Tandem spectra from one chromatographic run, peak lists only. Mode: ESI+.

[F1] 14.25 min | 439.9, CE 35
mz | abundance
159.0 | 6
303.1 | 11
304.0 | 11
307.9 | 3
325.0 | 7
325.9 | 26
329.3 | 3
337.2 | 3
343.8 | 4
344.9 | 17
345.9 | 14
346.9 | 4
354.2 | 3
381.2 | 5
394.0 | 2
395.6 | 5
403.6 | 5
419.2 | 4
420.8 | 61
421.8 | 100
423.0 | 10
439.8 | 17

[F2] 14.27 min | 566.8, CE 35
mz | abundance
430.8 | 100
452.4 | 8
453.1 | 11
472.2 | 6
472.9 | 27
530.9 | 4
546.9 | 3
548.1 | 16
548.9 | 45
549.9 | 6
566.8 | 3

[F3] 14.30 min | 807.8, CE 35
mz | abundance
557.7 | 7
566.9 | 5
670.7 | 42
671.8 | 57
675.9 | 5
693.1 | 42
693.9 | 100
710.9 | 12
711.9 | 19
712.7 | 7
713.8 | 29
719.8 | 5
744.8 | 18
760.6 | 13
761.6 | 13
763.8 | 7
771.5 | 18
787.5 | 5
788.9 | 65
789.7 | 97
790.9 | 19
807.6 | 32

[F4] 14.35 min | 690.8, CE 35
mz | abundance
502.9 | 7
553.9 | 22
554.9 | 55
572.2 | 10
572.9 | 5
574.6 | 5
576.0 | 33
576.9 | 44
594.8 | 21
596.4 | 25
597.0 | 100
599.3 | 8
605.7 | 5
614.8 | 5
646.0 | 8
646.8 | 7
654.1 | 8
655.1 | 6
672.1 | 19
672.8 | 93
673.7 | 9
691.0 | 16

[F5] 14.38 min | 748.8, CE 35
mz | abundance
544.9 | 8
612.1 | 37
612.8 | 100
620.6 | 5
630.6 | 7
633.7 | 34
634.8 | 54
646.8 | 6
651.3 | 7
651.9 | 11
652.7 | 8
654.7 | 87
664.3 | 5
672.9 | 14
685.6 | 7
704.9 | 9
710.8 | 8
712.4 | 14
713.1 | 17
729.8 | 40
730.7 | 65
748.7 | 21

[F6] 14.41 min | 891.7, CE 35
mz | abundance
560.9 | 19
618.7 | 40
619.8 | 16
754.1 | 14
754.7 | 100
755.7 | 72
773.0 | 8
776.7 | 64
777.7 | 91
794.7 | 11
795.6 | 12
796.9 | 9
797.8 | 34
806.7 | 6
844.7 | 7
845.5 | 12
852.5 | 7
855.7 | 15
871.9 | 11
872.9 | 68
873.8 | 64
891.8 | 7

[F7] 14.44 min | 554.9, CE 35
mz | abundance
393.4 | 2
418.0 | 6
419.0 | 20
424.6 | 2
439.9 | 7
441.0 | 18
459.1 | 8
460.8 | 73
461.9 | 3
470.0 | 5
471.0 | 3
477.7 | 3
478.5 | 9
508.8 | 5
510.7 | 3
518.1 | 7
518.9 | 4
534.9 | 10
536.1 | 34
536.9 | 100
537.9 | 8
554.8 | 22

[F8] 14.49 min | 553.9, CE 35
mz | abundance
159.0 | 4
397.9 | 4
416.5 | 8
417.2 | 8
418.0 | 12
439.1 | 7
439.9 | 6
457.1 | 4
458.0 | 4
458.9 | 13
459.9 | 14
460.8 | 8
468.7 | 7
476.8 | 3
508.0 | 3
509.3 | 7
510.1 | 3
517.6 | 10
534.8 | 26
535.8 | 100
536.9 | 18
553.7 | 16

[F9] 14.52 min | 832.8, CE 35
mz | abundance
425.0 | 5
431.0 | 4
561.0 | 8
696.1 | 16
696.7 | 100
718.0 | 7
718.7 | 23
738.7 | 22
756.7 | 2
769.4 | 3
785.7 | 4
788.9 | 3
796.8 | 3
813.9 | 10
814.8 | 22
832.6 | 3

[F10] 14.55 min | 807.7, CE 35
mz | abundance
670.8 | 45
671.7 | 48
692.8 | 34
693.8 | 81
710.6 | 4
711.6 | 21
712.9 | 6
713.7 | 23
722.0 | 8
723.0 | 4
743.7 | 7
744.8 | 8
761.0 | 5
761.8 | 7
763.6 | 6
770.9 | 4
771.8 | 12
788.6 | 43
789.7 | 100
790.4 | 9
806.2 | 6
807.8 | 15

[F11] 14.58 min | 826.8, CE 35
mz | abundance
545.1 | 5
560.9 | 7
596.7 | 4
689.9 | 23
690.9 | 100
696.9 | 4
708.0 | 8
708.7 | 5
711.8 | 22
712.7 | 55
730.6 | 10
732.8 | 37
763.0 | 4
780.2 | 6
780.8 | 4
782.4 | 4
788.8 | 5
790.8 | 6
807.0 | 7
808.0 | 15
808.7 | 50
826.7 | 4

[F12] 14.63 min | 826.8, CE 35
mz | abundance
544.7 | 5
560.9 | 6
676.4 | 2
689.9 | 20
690.8 | 100
691.9 | 2
707.0 | 3
708.8 | 2
711.8 | 22
712.9 | 47
730.1 | 6
732.2 | 5
732.8 | 41
750.7 | 3
763.6 | 3
780.7 | 6
790.7 | 11
806.8 | 5
807.9 | 17
808.7 | 43
809.7 | 4
826.9 | 4

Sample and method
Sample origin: Homo sapiens
Mass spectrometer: Thermo LTQ XL
Sample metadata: method: gel loaded with 175ug_Peptide; fraction: gel slice 11; material: sweat; treatment: exercise on treadmill; chromatography: Reversed phase; Easy-Spray PepMap 50µm x 150µm, 100Å, 2µm
Data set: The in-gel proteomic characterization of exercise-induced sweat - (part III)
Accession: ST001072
